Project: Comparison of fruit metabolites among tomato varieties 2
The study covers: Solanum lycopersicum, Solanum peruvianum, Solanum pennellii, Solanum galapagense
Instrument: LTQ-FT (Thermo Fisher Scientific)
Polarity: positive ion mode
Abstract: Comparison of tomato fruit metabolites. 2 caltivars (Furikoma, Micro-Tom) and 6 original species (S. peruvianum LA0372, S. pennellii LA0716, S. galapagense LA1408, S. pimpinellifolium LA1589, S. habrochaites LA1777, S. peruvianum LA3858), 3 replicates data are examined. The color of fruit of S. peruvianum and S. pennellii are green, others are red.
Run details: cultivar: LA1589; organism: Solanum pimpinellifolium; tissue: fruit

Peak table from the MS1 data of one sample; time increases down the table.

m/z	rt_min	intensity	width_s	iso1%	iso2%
376.046	22.58	8.9e3	36	-	-
809.170	22.61	9.3e4	7	-	-
808.569	22.61	8.3e4	9	-	-
1010.711	22.61	7.7e4	6	-	-
1010.962	22.61	4.5e4	7	-	-
567.173	22.64	7.7e4	8	-	-
273.076	22.64	3.5e4	8	-	-
488.207	22.68	3.6e4	8	-	-
465.133	22.68	2.2e4	8	-	-
489.140	22.71	4.1e4	10	-	-
249.206	22.71	3.6e4	20	-	-
591.266	22.74	2.2e4	10	-	-
611.288	22.74	2.0e4	38	-	-
811.400	22.74	1.2e4	34	-	-
266.233	22.77	3.5e4	43	-	-
535.109	22.80	6.5e4	7	-	-
609.270	22.80	4.9e4	38	-	-
249.206	22.80	3.2e4	14	-	-
1123.680	22.80	1.5e4	25	-	-
845.215	22.84	2.3e4	9	-	-
810.898	22.84	1.8e4	22	-	-
810.435	22.84	1.0e4	20	-	-
513.197	22.89	4.2e4	9	-	-
294.264	22.89	1.3e4	23	-	-
382.030	22.89	1.1e4	31	-	-
199.030	22.89	9.8e3	25	-	-
810.380	22.89	9.7e3	27	-	-
509.166	22.92	5.5e4	8	-	-
743.220	22.92	4.4e4	8	-	-
474.234	22.92	4.1e4	10	-	-
378.040	22.95	2.3e4	14	-	-
308.001	22.95	1.1e4	12	-	-
540.938	22.95	7.8e3	12	-	-
761.231	22.98	6.5e4	7	-	-
553.773	22.98	1.3e4	7	-	-
612.209	22.98	9.7e3	7	-	-
1124.690	22.98	6.2e3	11	-	-
376.034	23.00	4.6e4	41	-	-
457.156	23.00	2.4e4	5	-	-
469.355	23.00	1.8e4	14	-	-
540.613	23.04	5.1e4	39	74	-
1118.727	23.04	2.0e4	25	-	-
239.212	23.04	1.5e4	39	-	-
377.042	23.07	4.9e4	9	-	-
1102.705	23.07	2.2e4	36	-	-
457.201	23.07	2.0e4	7	-	-
249.206	23.09	3.1e4	16	-	-
143.118	23.09	1.2e4	12	-	-
491.157	23.12	5.1e4	7	-	-
380.034	23.15	8.8e4	10	-	-
1093.077	23.24	6.6e4	7	164	-
539.618	23.24	6.3e4	10	-	-
359.744	23.24	4.2e4	14	-	-
1092.863	23.24	3.8e4	7	-	-
1207.569	23.27	7.8e4	9	-	-
1456.571	23.27	6.9e4	7	209	-
269.812	23.27	5.2e4	12	-	-
1093.921	23.27	4.7e4	10	-	-
359.748	23.27	4.6e4	12	-	-
269.809	23.27	4.6e4	14	-	-
539.612	23.27	4.4e4	12	-	-
1092.915	23.30	8.4e4	10	130	-
1207.307	23.30	4.5e4	14	165	-
1476.357	23.38	6.9e4	7	-	-
435.137	23.41	8.2e4	8	-	-
435.142	23.41	3.1e4	9	-	-
491.157	23.44	4.5e4	6	-	-
969.408	23.44	4.3e4	9	67	-
1237.784	23.44	1.7e4	11	-	-
1192.558	23.46	6.3e4	8	-	-
1193.063	23.46	4.5e4	8	-	-
1192.309	23.46	4.1e4	6	122	-
1199.432	23.48	5.6e4	6	-	-
521.100	23.51	1.9e4	11	-	-
1070.985	23.53	2.1e4	8	-	-
616.077	23.53	1.7e4	12	-	-
538.158	23.56	7.5e4	11	26	-
1041.219	23.56	6.1e4	8	51	-
1058.289	23.56	6.0e4	8	54	-
1129.413	23.56	2.9e4	9	71	-
1041.188	23.56	2.2e4	6	-	-
294.264	23.56	1.4e4	23	-	-
1163.796	23.59	8.4e4	7	114	-
1163.744	23.59	1.3e4	7	-	-
224.186	23.65	1.5e4	7	-	-
143.118	23.65	1.3e4	46	-	-
379.039	23.67	4.8e4	27	-	-
693.279	23.67	4.5e4	7	-	-
376.035	23.67	4.3e4	23	25	-
685.308	23.67	2.6e4	7	-	-
541.265	23.70	2.3e4	7	-	-
810.380	23.70	1.2e4	48	-	-
381.035	23.73	1.6e4	18	-	-
207.159	23.73	1.2e4	35	-	-
249.206	23.76	3.3e4	13	-	-
224.186	23.76	1.4e4	43	-	-
551.131	23.78	5.5e4	10	26	-
266.233	23.78	3.2e4	29	-	-
841.352	23.81	3.6e4	8	-	-
239.212	23.81	1.3e4	30	-	-
586.280	23.84	3.9e4	6	-	-
810.936	23.84	9.7e3	11	-	-
236.185	23.86	5.1e4	12	-	-
381.036	23.86	1.9e4	95	-	-
195.088	23.86	1.1e4	25	-	-
142.098	23.89	6.0e4	14	-	-
1041.253	23.89	2.3e4	5	-	-
538.156	23.89	1.5e4	7	-	-
235.183	23.89	7.0e3	44	-	-
677.283	23.92	7.1e4	9	32	-
543.280	23.92	3.2e4	16	-	-
810.434	23.92	7.9e3	16	-	-
457.207	23.95	1.7e4	9	-	-
379.039	23.98	5.6e4	27	-	-
427.160	23.98	2.6e4	9	-	-
519.186	23.98	1.7e4	7	-	-
607.202	24.01	3.4e4	8	-	-
266.233	24.01	3.2e4	21	-	-
331.205	24.01	2.1e4	8	-	-
539.155	24.04	9.3e4	8	-	-
539.147	24.04	1.2e4	8	-	-
324.207	24.04	8.5e3	36	-	-
807.346	24.08	2.4e4	10	-	-
561.291	24.08	2.3e4	8	-	-
330.132	24.11	5.2e4	13	-	-
540.938	24.11	9.3e3	19	-	-
701.208	24.18	3.0e4	11	-	-
938.408	24.18	2.7e4	9	-	-
810.881	24.18	1.2e4	55	-	-
659.260	24.21	2.7e4	7	-	-
541.281	24.21	1.9e4	26	-	-
810.898	24.21	1.9e4	51	-	-
308.001	24.24	1.6e4	19	-	-
540.604	24.27	1.1e4	24	-	-
521.121	24.33	3.7e4	9	-	-
142.098	24.36	7.0e4	30	-	-
607.202	24.42	4.3e4	8	-	-
391.284	24.42	8.5e3	13	-	-
543.280	24.45	2.9e4	8	-	-
610.212	24.48	1.0e4	82	-	-
377.041	24.52	6.1e4	43	-	-
539.614	24.52	1.3e4	17	-	-
485.202	24.55	3.6e4	8	-	-
378.040	24.55	2.4e4	8	-	-
469.354	24.55	2.3e4	69	-	-
198.185	24.55	1.7e4	62	-	-
235.127	24.55	4.5e3	18	-	-
1140.655	24.59	8.9e3	45	-	-
1195.611	24.66	6.4e4	6	56	-
143.118	24.66	1.2e4	21	-	-
787.209	24.70	6.3e4	8	41	-
266.233	24.70	3.7e4	60	-	-
469.354	24.77	2.4e4	27	37	-
199.029	24.77	1.4e4	12	-	-
810.935	24.77	1.1e4	29	-	-
609.298	24.83	9.5e3	57	-	-
612.207	24.83	6.2e3	12	-	-
377.041	24.86	5.7e4	11	-	-
379.039	24.86	5.6e4	28	-	-
657.244	24.86	3.5e4	20	49	-
807.363	24.86	1.2e4	15	-	-
235.183	24.89	2.8e4	9	-	-
810.883	24.89	1.2e4	11	-	-
224.185	24.92	3.9e4	9	-	-
378.040	24.92	2.3e4	8	-	-
207.159	24.92	2.2e4	15	-	-
382.029	24.92	1.6e4	21	-	-
235.177	24.92	1.5e4	17	-	-
610.193	24.92	4.6e3	15	-	-
1103.702	24.95	1.2e4	56	-	-
449.144	24.99	8.5e4	7	-	-
252.217	24.99	4.1e4	8	-	-
535.181	24.99	2.0e4	11	-	-
143.118	24.99	1.2e4	22	-	-
1124.682	24.99	9.4e3	81	-	-
377.041	25.02	5.3e4	11	-	-
810.379	25.02	1.5e4	118	-	-
207.159	25.05	9.3e4	7	-	-
810.397	25.05	2.6e4	55	-	-
239.212	25.05	1.6e4	39	-	-
224.187	25.05	1.1e4	17	-	-
379.038	25.08	5.7e4	9	-	-
224.183	25.11	9.2e3	13	-	-
645.292	25.17	2.3e4	8	-	-
810.899	25.17	2.0e4	21	-	-
249.206	25.20	3.2e4	89	-	-
236.184	25.27	5.4e4	18	-	-
199.029	25.30	9.7e3	27	-	-
811.384	25.34	5.1e3	12	-	-
142.098	25.37	7.3e4	39	-	-
266.233	25.37	3.4e4	12	-	-
539.627	25.37	1.1e4	10	-	-
224.186	25.40	2.5e4	18	-	-
359.747	25.40	1.1e4	21	-	-
1124.681	25.40	1.1e4	10	-	-
269.812	25.40	9.7e3	14	-	-
215.849	25.44	9.4e3	16	-	-
758.281	25.47	1.1e4	14	-	-
541.265	25.47	9.7e3	16	-	-
381.035	25.54	1.9e4	32	-	-
